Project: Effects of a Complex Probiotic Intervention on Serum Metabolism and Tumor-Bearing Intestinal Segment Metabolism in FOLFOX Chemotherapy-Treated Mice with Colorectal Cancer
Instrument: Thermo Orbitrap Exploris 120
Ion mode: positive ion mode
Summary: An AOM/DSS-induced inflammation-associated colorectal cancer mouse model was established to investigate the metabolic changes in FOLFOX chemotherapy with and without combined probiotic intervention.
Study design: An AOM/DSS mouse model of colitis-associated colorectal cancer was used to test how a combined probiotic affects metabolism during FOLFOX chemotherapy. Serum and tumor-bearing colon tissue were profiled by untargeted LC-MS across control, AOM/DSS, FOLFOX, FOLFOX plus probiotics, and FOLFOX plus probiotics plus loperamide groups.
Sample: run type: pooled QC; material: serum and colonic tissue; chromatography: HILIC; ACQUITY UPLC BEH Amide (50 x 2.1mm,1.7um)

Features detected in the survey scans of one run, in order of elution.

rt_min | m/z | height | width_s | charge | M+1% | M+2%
3.03 | 584.815 | 1.3e6 | 3 | - | - | -
3.03 | 766.721 | 1.2e6 | 3 | - | - | -
3.03 | 493.075 | 1.2e6 | 3 | - | - | -
3.03 | 628.801 | 1.2e6 | 3 | - | - | -
3.03 | 392.906 | 1.1e6 | 5 | 1 | 12 | 23
3.03 | 488.836 | 1.0e6 | 3 | - | - | -
3.03 | 336.890 | 9.7e5 | 3 | - | - | -
3.03 | 864.700 | 9.6e5 | 3 | - | - | -
3.03 | 608.718 | 9.2e5 | 3 | - | - | -
3.03 | 472.785 | 8.1e5 | 3 | - | - | -
3.03 | 591.052 | 8.1e5 | 3 | - | - | -
3.03 | 414.897 | 8.1e5 | 3 | - | - | -
3.03 | 630.783 | 7.6e5 | 3 | - | - | -
3.03 | 806.653 | 7.4e5 | 3 | - | - | -
3.03 | 668.737 | 7.1e5 | 3 | - | - | -
3.03 | 526.773 | 6.9e5 | 3 | - | - | -
3.03 | 586.813 | 6.5e5 | 3 | - | - | -
3.03 | 512.874 | 6.4e5 | 3 | - | - | -
3.03 | 139.915 | 6.2e5 | 5 | - | - | -
3.03 | 768.703 | 5.9e5 | 3 | - | - | -
3.03 | 624.750 | 5.6e5 | 3 | - | - | -
3.03 | 804.673 | 5.6e5 | 2 | - | - | -
3.03 | 166.951 | 5.5e5 | 5 | - | - | -
3.03 | 570.761 | 5.3e5 | 3 | - | - | -
3.03 | 510.741 | 5.0e5 | 3 | - | - | -
3.03 | 964.661 | 4.6e5 | 3 | - | - | -
3.03 | 706.695 | 4.5e5 | 3 | - | - | -
3.03 | 474.803 | 4.2e5 | 3 | - | - | -
3.03 | 376.929 | 4.2e5 | 5 | 1 | 26 | 41
3.03 | 454.832 | 4.1e5 | 4 | - | - | -
3.03 | 490.883 | 4.0e5 | 5 | - | - | -
3.03 | 610.851 | 4.0e5 | 3 | - | - | -
3.03 | 434.867 | 3.5e5 | 3 | - | - | -
3.03 | 520.036 | 3.4e5 | 3 | - | - | -
3.03 | 388.860 | 3.0e5 | 3 | - | - | -
3.03 | 318.878 | 3.0e5 | 3 | - | - | -
3.03 | 632.788 | 3.0e5 | 3 | - | - | -
3.03 | 237.892 | 3.0e5 | 3 | - | - | -
3.03 | 112.896 | 2.9e5 | 5 | - | - | -
3.03 | 552.809 | 2.7e5 | 3 | - | - | -
3.03 | 416.895 | 2.7e5 | 3 | - | - | -
3.03 | 650.787 | 2.5e5 | 3 | - | - | -
3.03 | 376.825 | 2.4e5 | 3 | - | - | -
3.03 | 572.762 | 2.2e5 | 3 | - | - | -
3.03 | 588.860 | 2.1e5 | 3 | - | - | -
3.03 | 514.872 | 2.0e5 | 3 | - | - | -
3.03 | 572.740 | 1.8e5 | 4 | - | - | -
3.03 | 122.924 | 1.8e5 | 3 | - | - | -
3.03 | 906.610 | 1.8e5 | 3 | - | - | -
3.03 | 473.782 | 1.8e5 | 3 | - | - | -
3.03 | 474.906 | 1.6e5 | 5 | - | - | -
3.03 | 686.837 | 1.6e5 | 2 | - | - | -
3.03 | 335.868 | 1.6e5 | 3 | - | - | -
3.03 | 490.834 | 1.6e5 | 3 | - | - | -
3.03 | 456.830 | 1.5e5 | 4 | - | - | -
3.03 | 334.872 | 1.5e5 | 3 | - | - | -
3.03 | 728.765 | 1.5e5 | 3 | - | - | -
3.03 | 489.928 | 1.4e5 | 3 | - | - | -
3.03 | 433.846 | 1.4e5 | 3 | - | - | -
3.03 | 468.731 | 1.3e5 | 5 | - | - | -
3.03 | 77.927 | 1.2e5 | 4 | - | - | -
3.03 | 572.883 | 1.1e5 | 3 | - | - | -
3.03 | 375.804 | 1.1e5 | 4 | - | - | -
3.03 | 635.414 | 1.0e5 | 6 | - | - | -
3.03 | 574.741 | 9.9e4 | 3 | - | - | -
3.03 | 554.808 | 9.4e4 | 3 | - | - | -
3.04 | 96.928 | 2.3e6 | 5 | - | - | -
3.04 | 395.098 | 2.1e6 | 3 | 1 | 15 | 15
3.04 | 289.959 | 1.8e6 | 3 | - | - | -
3.04 | 583.890 | 1.7e6 | 3 | - | - | -
3.04 | 205.998 | 1.6e6 | 3 | - | - | -
3.04 | 485.913 | 1.5e6 | 3 | - | - | -
3.04 | 130.086 | 1.3e6 | 3 | - | - | -
3.04 | 681.867 | 1.1e6 | 3 | - | - | -
3.04 | 218.943 | 1.0e6 | 5 | - | - | -
3.04 | 180.872 | 8.5e5 | 5 | - | - | -
3.04 | 427.871 | 8.4e5 | 3 | - | - | -
3.04 | 345.926 | 7.5e5 | 3 | - | - | -
3.04 | 401.952 | 6.7e5 | 3 | - | - | -
3.04 | 238.913 | 6.4e5 | 3 | - | - | -
3.04 | 530.825 | 6.1e5 | 3 | 1 | 33 | 32
3.04 | 525.848 | 5.3e5 | 3 | - | - | -
3.04 | 721.802 | 5.1e5 | 3 | - | - | -
3.04 | 274.852 | 5.0e5 | 4 | - | - | -
3.04 | 291.958 | 4.4e5 | 3 | - | - | -
3.04 | 487.911 | 4.4e5 | 3 | - | - | -
3.04 | 300.121 | 4.0e5 | 3 | - | - | -
3.04 | 140.936 | 3.7e5 | 3 | - | - | -
3.04 | 610.720 | 3.6e5 | 3 | - | - | -
3.04 | 247.949 | 3.6e5 | 3 | - | - | -
3.04 | 303.975 | 3.6e5 | 3 | - | - | -
3.04 | 474.784 | 3.5e5 | 3 | - | - | -
3.04 | 194.905 | 3.2e5 | 3 | - | - | -
3.04 | 429.869 | 3.1e5 | 3 | - | - | -
3.04 | 541.880 | 3.1e5 | 3 | - | - | -
3.04 | 632.762 | 3.0e5 | 4 | - | - | -
3.04 | 374.809 | 2.9e5 | 4 | - | - | -
3.04 | 670.719 | 2.8e5 | 4 | - | - | -
3.04 | 770.683 | 2.6e5 | 3 | - | - | -
3.04 | 512.740 | 2.1e5 | 4 | - | - | -
3.04 | 672.698 | 2.0e5 | 4 | - | - | -
3.04 | 566.708 | 1.9e5 | 4 | - | - | -
3.04 | 474.765 | 1.9e5 | 5 | - | - | -
3.04 | 220.941 | 1.9e5 | 5 | - | - | -
3.04 | 683.846 | 1.8e5 | 3 | - | - | -
3.04 | 532.803 | 1.7e5 | 3 | - | - | -
3.04 | 294.880 | 1.5e5 | 3 | - | - | -
3.04 | 362.905 | 1.5e5 | 3 | - | - | -
3.04 | 483.838 | 1.4e5 | 3 | - | - | -
3.04 | 276.850 | 1.3e5 | 4 | - | - | -
3.04 | 98.926 | 9.3e4 | 5 | - | - | -
3.05 | 412.764 | 1.2e6 | 5 | - | - | -
3.05 | 84.911 | 1.1e6 | 5 | - | - | -
3.05 | 414.763 | 5.1e5 | 5 | - | - | -
3.05 | 86.909 | 4.9e5 | 5 | - | - | -
3.05 | 394.103 | 2.4e5 | 7 | - | - | -
3.05 | 371.962 | 1.6e5 | 3 | - | - | -
3.05 | 634.740 | 1.5e5 | 4 | - | - | -
3.05 | 550.676 | 1.5e5 | 5 | - | - | -
3.05 | 431.770 | 1.2e5 | 5 | - | - | -
3.05 | 512.720 | 1.1e5 | 5 | - | - | -
3.05 | 313.900 | 1.1e5 | 6 | - | - | -
3.05 | 476.763 | 1.0e5 | 4 | - | - | -
3.05 | 416.761 | 1.0e5 | 4 | - | - | -
3.05 | 178.863 | 8.8e4 | 4 | - | - | -
3.05 | 494.767 | 8.0e4 | 4 | - | - | -
3.06 | 314.787 | 1.9e6 | 6 | - | - | -
3.06 | 232.842 | 7.9e5 | 6 | - | - | -
3.06 | 370.754 | 7.8e5 | 4 | - | - | -
3.06 | 316.785 | 7.1e5 | 6 | - | - | -
3.06 | 323.039 | 3.6e5 | 3 | - | - | -
3.06 | 372.752 | 3.3e5 | 4 | - | - | -
3.06 | 414.744 | 2.7e5 | 4 | - | - | -
3.06 | 350.896 | 2.7e5 | 6 | - | - | -
3.06 | 234.840 | 2.5e5 | 6 | - | - | -
3.06 | 360.995 | 2.2e5 | 2 | - | - | -
3.06 | 452.699 | 2.2e5 | 6 | - | - | -
3.06 | 140.047 | 1.9e5 | 5 | - | - | -
3.06 | 396.790 | 1.5e5 | 6 | - | - | -
3.06 | 476.744 | 1.5e5 | 6 | - | - | -
3.06 | 276.832 | 1.4e5 | 6 | - | - | -
3.06 | 176.008 | 1.4e5 | 6 | - | - | -
3.06 | 376.788 | 1.4e5 | 6 | - | - | -
3.06 | 416.742 | 1.3e5 | 6 | - | - | -
3.06 | 189.967 | 1.3e5 | 6 | - | - | -
3.06 | 318.783 | 1.2e5 | 3 | - | - | -
3.06 | 574.718 | 1.1e5 | 5 | - | - | -
3.06 | 312.902 | 1.0e5 | 6 | - | - | -
3.06 | 488.808 | 7.6e4 | 3 | - | - | -
3.06 | 349.971 | 7.1e4 | 3 | - | - | -
3.07 | 160.901 | 9.0e5 | 9 | - | - | -
3.07 | 514.699 | 2.3e5 | 3 | - | - | -
3.07 | 576.698 | 1.9e5 | 3 | - | - | -
3.07 | 415.739 | 1.6e5 | 4 | - | - | -
3.07 | 354.780 | 1.5e5 | 4 | - | - | -
3.07 | 676.655 | 1.4e5 | 3 | - | - | -
3.07 | 516.698 | 1.3e5 | 6 | - | - | -
3.07 | 162.900 | 1.2e5 | 5 | - | - | -
3.07 | 333.793 | 1.1e5 | 4 | - | - | -
3.07 | 578.698 | 1.1e5 | 2 | - | - | -
3.07 | 454.698 | 9.8e4 | 6 | - | - | -
3.07 | 184.133 | 8.9e4 | 3 | - | - | -
3.07 | 266.151 | 7.7e4 | 9 | - | - | -
3.07 | 334.865 | 6.7e4 | 5 | - | - | -
3.07 | 591.387 | 5.8e4 | 4 | - | - | -
3.09 | 102.091 | 1.3e6 | 9 | - | - | -
3.09 | 70.065 | 9.5e5 | 11 | 1 | 6 | -
3.09 | 298.813 | 3.0e5 | 5 | - | - | -
3.09 | 216.868 | 1.4e5 | 5 | - | - | -
3.09 | 145.108 | 1.2e5 | 9 | - | - | -
3.09 | 204.113 | 8.1e4 | 5 | - | - | -
3.09 | 277.105 | 7.6e4 | 5 | - | - | -
3.09 | 205.121 | 5.8e4 | 3 | - | - | -
3.10 | 141.066 | 1.6e6 | 6 | 1 | 7 | -
3.10 | 174.124 | 1.4e6 | 3 | 1 | 7 | -
3.10 | 174.113 | 8.5e5 | 2 | - | - | -
3.10 | 227.043 | 6.0e5 | 2 | - | - | -
3.10 | 241.155 | 3.4e5 | 9 | - | - | -
3.10 | 98.071 | 2.2e5 | 9 | - | - | -
3.10 | 373.133 | 2.0e5 | 3 | - | - | -
3.10 | 293.113 | 1.5e5 | 4 | - | - | -
3.10 | 78.956 | 1.3e5 | 12 | - | - | -
3.10 | 130.050 | 9.9e4 | 8 | - | - | -
3.10 | 193.962 | 7.4e4 | 3 | - | - | -
3.10 | 133.032 | 6.5e4 | 9 | - | - | -
3.10 | 158.129 | 6.5e4 | 8 | - | - | -
3.11 | 229.155 | 3.8e5 | 9 | 1 | 12 | -
3.11 | 144.102 | 1.2e5 | 7 | - | - | -
3.11 | 84.044 | 7.8e4 | 12 | - | - | -
3.11 | 310.176 | 7.3e4 | 5 | - | - | -
3.11 | 117.102 | 6.2e4 | 8 | - | - | -
3.11 | 144.113 | 6.1e4 | 7 | - | - | -
3.13 | 119.118 | 1.1e5 | 9 | - | - | -
3.13 | 95.060 | 9.5e4 | 7 | - | - | -
3.13 | 130.159 | 8.8e4 | 12 | - | - | -
3.13 | 168.077 | 7.4e4 | 7 | - | - | -
3.13 | 213.123 | 6.1e4 | 6 | - | - | -
3.14 | 188.128 | 1.9e5 | 8 | - | - | -
3.14 | 202.119 | 1.8e5 | 7 | - | - | -
3.14 | 228.160 | 1.7e5 | 4 | - | - | -
3.14 | 110.071 | 1.5e5 | 4 | - | - | -
3.14 | 197.140 | 1.4e5 | 8 | - | - | -
3.14 | 100.076 | 1.0e5 | 8 | - | - | -
3.14 | 160.097 | 9.3e4 | 9 | - | - | -
3.14 | 156.077 | 8.6e4 | 6 | - | - | -
3.14 | 180.102 | 8.3e4 | 5 | - | - | -
3.14 | 199.999 | 8.0e4 | 12 | - | - | -
3.14 | 445.184 | 7.6e4 | 9 | - | - | -
3.14 | 116.986 | 7.2e4 | 12 | - | - | -
3.14 | 290.269 | 5.9e4 | 8 | - | - | -
3.15 | 162.113 | 1.7e6 | 3 | - | - | -
3.15 | 111.055 | 7.1e5 | 7 | 1 | 6 | -
3.15 | 143.082 | 6.7e5 | 6 | - | - | -
3.15 | 131.118 | 2.5e5 | 4 | - | - | -
3.15 | 89.071 | 2.0e5 | 8 | - | - | -
3.15 | 161.092 | 1.3e5 | 6 | - | - | -
3.15 | 142.086 | 1.2e5 | 8 | - | - | -
3.15 | 189.160 | 1.2e5 | 8 | - | - | -
3.15 | 89.035 | 1.0e5 | 8 | - | - | -
3.15 | 85.076 | 9.5e4 | 8 | - | - | -
3.15 | 231.170 | 8.6e4 | 5 | - | - | -
3.15 | 199.180 | 7.9e4 | 12 | - | - | -
3.15 | 227.139 | 7.1e4 | 4 | - | - | -
3.15 | 158.154 | 5.9e4 | 8 | - | - | -
3.17 | 130.098 | 1.4e6 | 9 | 1 | 5 | -
3.17 | 90.055 | 1.3e6 | 3 | - | - | -
3.17 | 74.096 | 8.1e5 | 8 | 1 | 5 | -
3.17 | 83.060 | 6.8e5 | 8 | 1 | 5 | -
3.17 | 127.098 | 6.1e5 | 7 | 1 | 5 | 17
3.17 | 245.150 | 4.3e5 | 3 | - | - | -
3.17 | 101.071 | 4.0e5 | 7 | - | - | -
3.17 | 112.087 | 3.3e5 | 8 | - | - | -
3.17 | 97.076 | 3.3e5 | 8 | - | - | -
3.17 | 274.274 | 3.1e5 | 9 | 1 | 20 | -
3.17 | 99.092 | 2.1e5 | 8 | - | - | -
3.17 | 173.071 | 1.7e5 | 8 | - | - | -
3.17 | 75.055 | 1.6e5 | 7 | - | - | -
3.17 | 126.055 | 1.4e5 | 12 | - | - | -
3.17 | 190.098 | 1.4e5 | 9 | - | - | -
3.17 | 144.066 | 1.4e5 | 8 | - | - | -
3.17 | 111.092 | 1.3e5 | 8 | - | - | -
3.17 | 175.071 | 1.3e5 | 3 | - | - | -
3.17 | 262.165 | 1.3e5 | 4 | - | - | -
3.17 | 281.090 | 1.1e5 | 7 | - | - | -
3.17 | 225.207 | 1.1e5 | 9 | - | - | -
3.17 | 108.056 | 1.0e5 | 7 | - | - | -
3.17 | 140.118 | 1.0e5 | 6 | - | - | -
3.17 | 152.071 | 1.0e5 | 6 | - | - | -
3.17 | 87.055 | 9.4e4 | 7 | - | - | -
3.17 | 179.118 | 9.3e4 | 7 | - | - | -
3.17 | 446.136 | 9.0e4 | 5 | - | - | -
3.17 | 106.086 | 9.0e4 | 7 | - | - | -
3.17 | 442.193 | 8.9e4 | 3 | - | - | -
3.17 | 125.071 | 8.6e4 | 9 | - | - | -
3.17 | 128.082 | 8.4e4 | 8 | - | - | -
3.17 | 99.055 | 8.3e4 | 7 | - | - | -
3.17 | 216.134 | 8.1e4 | 7 | - | - | -
3.17 | 167.048 | 7.4e4 | 11 | - | - | -
3.17 | 218.092 | 7.2e4 | 9 | - | - | -
3.17 | 85.029 | 7.1e4 | 2 | - | - | -
3.17 | 185.092 | 7.1e4 | 6 | - | - | -
3.17 | 203.150 | 6.8e4 | 7 | - | - | -
3.17 | 279.093 | 6.8e4 | 12 | - | - | -
3.17 | 215.139 | 6.6e4 | 7 | - | - | -
3.17 | 135.121 | 6.5e4 | 12 | - | - | -
3.17 | 158.165 | 6.1e4 | 8 | - | - | -
3.17 | 172.097 | 5.8e4 | 7 | - | - | -
3.17 | 238.119 | 5.8e4 | 3 | - | - | -
3.17 | 338.342 | 5.7e4 | 12 | - | - | -
3.18 | 76.075 | 3.0e6 | 3 | - | - | -
3.18 | 204.134 | 2.3e6 | 6 | 1 | 9 | -
3.18 | 256.081 | 9.5e5 | 2 | - | - | -
3.18 | 104.071 | 9.0e5 | 4 | - | - | -
3.18 | 175.119 | 3.5e5 | 6 | - | - | -
3.18 | 144.982 | 3.5e5 | 10 | - | - | -
3.18 | 294.037 | 3.3e5 | 2 | - | - | -
3.18 | 124.039 | 2.9e5 | 3 | - | - | -
3.18 | 86.060 | 2.7e5 | 4 | - | - | -
3.18 | 147.076 | 2.2e5 | 4 | - | - | -
3.18 | 114.055 | 2.0e5 | 8 | - | - | -
3.18 | 246.134 | 1.9e5 | 6 | - | - | -
3.18 | 176.128 | 1.8e5 | 3 | - | - | -
3.18 | 146.980 | 1.7e5 | 7 | - | - | -
3.18 | 157.097 | 1.7e5 | 3 | - | - | -
3.18 | 200.023 | 1.6e5 | 13 | - | - | -
3.18 | 185.032 | 1.2e5 | 4 | - | - | -
3.18 | 116.082 | 1.1e5 | 6 | - | - | -
3.18 | 81.045 | 8.7e4 | 9 | - | - | -
3.18 | 153.088 | 8.4e4 | 5 | - | - | -
3.18 | 171.076 | 8.2e4 | 7 | - | - | -
3.18 | 200.176 | 8.2e4 | 4 | - | - | -
3.18 | 148.097 | 8.2e4 | 9 | - | - | -
3.18 | 188.082 | 6.9e4 | 6 | - | - | -
3.18 | 139.061 | 6.8e4 | 6 | - | - | -
3.18 | 139.123 | 6.7e4 | 10 | - | - | -
3.18 | 228.196 | 6.7e4 | 10 | - | - | -
3.18 | 100.112 | 6.7e4 | 12 | - | - | -
3.18 | 122.081 | 6.5e4 | 10 | - | - | -
3.18 | 125.107 | 6.4e4 | 8 | - | - | -
3.18 | 137.107 | 6.1e4 | 6 | - | - | -
3.18 | 202.180 | 6.1e4 | 8 | - | - | -
3.18 | 213.087 | 5.8e4 | 8 | - | - | -
3.19 | 85.132 | 1.8e6 | 3 | - | - | -
3.19 | 127.050 | 5.0e5 | 3 | - | - | -
3.19 | 214.144 | 6.9e4 | 6 | - | - | -
3.21 | 190.107 | 9.6e5 | 4 | 1 | 7 | -
3.21 | 271.140 | 2.6e5 | 2 | - | - | -
3.22 | 77.079 | 2.8e6 | 4 | 1 | 8 | -
3.22 | 114.031 | 6.1e5 | 3 | - | - | -
3.22 | 152.142 | 5.1e5 | 3 | - | - | -
3.22 | 124.024 | 9.9e4 | 12 | - | - | -
3.22 | 179.024 | 9.1e4 | 4 | - | - | -
3.22 | 570.457 | 7.8e4 | 9 | - | - | -
3.22 | 526.431 | 7.5e4 | 9 | 1 | 34 | -
3.22 | 614.484 | 6.3e4 | 9 | 1 | 48 | -
3.22 | 141.005 | 6.0e4 | 11 | - | - | -
3.22 | 584.473 | 6.0e4 | 8 | - | - | -
3.23 | 168.251 | 2.4e6 | 4 | - | - | -
3.23 | 158.188 | 3.4e5 | 3 | - | - | -
3.23 | 161.198 | 2.9e5 | 3 | - | - | -
3.23 | 167.244 | 2.9e5 | 3 | - | - | -
3.23 | 83.120 | 2.7e5 | 4 | - | - | -
3.23 | 123.088 | 1.8e5 | 3 | - | - | -
3.23 | 147.113 | 1.2e5 | 12 | - | - | -
3.23 | 684.203 | 1.0e5 | 12 | - | - | -
3.23 | 205.086 | 1.0e5 | 13 | - | - | -
3.23 | 610.184 | 9.9e4 | 13 | 1 | 51 | 35
3.24 | 166.086 | 9.4e5 | 3 | - | - | -
3.24 | 146.081 | 3.6e5 | 3 | - | - | -
3.24 | 283.140 | 1.3e5 | 2 | - | - | -
3.24 | 102.055 | 7.8e4 | 12 | - | - | -
3.24 | 685.204 | 7.3e4 | 12 | 1 | 56 | -
3.24 | 658.510 | 6.0e4 | 9 | - | - | -
3.26 | 148.043 | 3.0e6 | 2 | - | - | -
3.26 | 104.071 | 4.6e5 | 3 | - | - | -
3.26 | 144.085 | 1.2e5 | 3 | - | - | -
3.26 | 88.022 | 6.0e4 | 12 | - | - | -
3.27 | 144.927 | 7.9e5 | 2 | - | - | -
3.27 | 262.981 | 7.7e5 | 3 | - | - | -
3.28 | 98.058 | 1.8e6 | 3 | - | - | -
3.28 | 284.972 | 1.1e6 | 8 | - | - | -
3.28 | 344.984 | 7.6e5 | 3 | - | - | -
3.29 | 93.669 | 2.9e6 | 2 | - | - | -
3.29 | 580.972 | 2.6e6 | 6 | - | - | -
3.29 | 662.975 | 2.5e6 | 6 | - | - | -
3.29 | 674.956 | 1.4e6 | 6 | - | - | -
3.29 | 1096.451 | 1.3e6 | 2 | - | - | -
3.29 | 474.000 | 8.6e5 | 7 | - | - | -
3.29 | 448.978 | 7.6e5 | 6 | - | - | -
3.29 | 517.985 | 7.6e5 | 5 | - | - | -
3.29 | 135.003 | 6.6e5 | 3 | - | - | -
3.29 | 271.973 | 5.6e5 | 9 | - | - | -
3.29 | 530.981 | 5.3e5 | 5 | - | - | -
3.29 | 366.975 | 4.5e5 | 5 | - | - | -
3.30 | 1124.970 | 3.2e6 | 5 | - | - | -
3.30 | 418.988 | 1.3e6 | 7 | - | - | -
3.30 | 961.966 | 1.2e6 | 5 | - | - | -
3.30 | 299.009 | 8.4e5 | 7 | - | - | -
3.30 | 146.019 | 5.0e5 | 8 | - | - | -
3.31 | 1113.491 | 3.0e6 | 4 | 2 | 76 | -
3.31 | 1171.536 | 2.5e6 | 3 | 2 | 195 | -
3.31 | 111.892 | 2.0e6 | 3 | - | - | -
3.31 | 75.558 | 1.9e6 | 4 | - | - | -
3.31 | 84.669 | 1.7e6 | 3 | - | - | -
3.31 | 76.777 | 1.6e6 | 4 | - | - | -
3.31 | 93.781 | 1.3e6 | 3 | - | - | -
3.31 | 90.445 | 1.1e6 | 3 | - | - | -
3.31 | 254.983 | 1.1e6 | 7 | - | - | -
3.31 | 500.991 | 1.0e6 | 5 | - | - | -
3.31 | 121.004 | 1.0e6 | 3 | - | - | -
3.31 | 745.481 | 9.9e5 | 5 | - | - | -
3.31 | 747.001 | 9.9e5 | 5 | - | - | -
3.31 | 80.002 | 9.7e5 | 3 | - | - | -
3.31 | 95.000 | 9.4e5 | 3 | - | - | -
3.31 | 664.998 | 9.0e5 | 5 | - | - | -
3.31 | 625.984 | 8.9e5 | 3 | - | - | -
3.31 | 748.990 | 8.0e5 | 3 | - | - | -
3.31 | 543.982 | 7.7e5 | 3 | - | - | -
3.31 | 599.986 | 6.1e5 | 4 | - | - | -
3.31 | 78.220 | 6.1e5 | 4 | - | - | -
3.31 | 104.112 | 5.9e5 | 3 | - | - | -
3.31 | 87.332 | 5.7e5 | 3 | - | - | -
3.31 | 114.555 | 5.6e5 | 3 | - | - | -
3.31 | 1105.006 | 5.2e5 | 3 | - | - | -
3.33 | 1183.516 | 2.6e6 | 3 | - | - | -
3.33 | 1154.494 | 2.2e6 | 4 | - | - | -
3.33 | 96.332 | 2.2e6 | 4 | - | - | -
3.33 | 72.222 | 1.9e6 | 4 | - | - | -
3.33 | 81.333 | 1.5e6 | 4 | - | - | -
3.33 | 597.511 | 1.5e6 | 3 | - | - | -
3.33 | 584.982 | 1.4e6 | 3 | - | - | -
3.33 | 85.889 | 1.4e6 | 4 | - | - | -
3.33 | 105.443 | 1.3e6 | 4 | - | - | -
3.33 | 582.995 | 1.2e6 | 5 | - | - | -
3.33 | 89.114 | 1.2e6 | 3 | - | - | -
3.33 | 1160.006 | 1.1e6 | 3 | - | - | -
3.33 | 666.986 | 9.6e5 | 4 | - | - | -
3.33 | 871.994 | 9.6e5 | 3 | - | - | -
3.33 | 1140.322 | 8.4e5 | 3 | - | - | -
3.33 | 789.991 | 8.2e5 | 3 | - | - | -
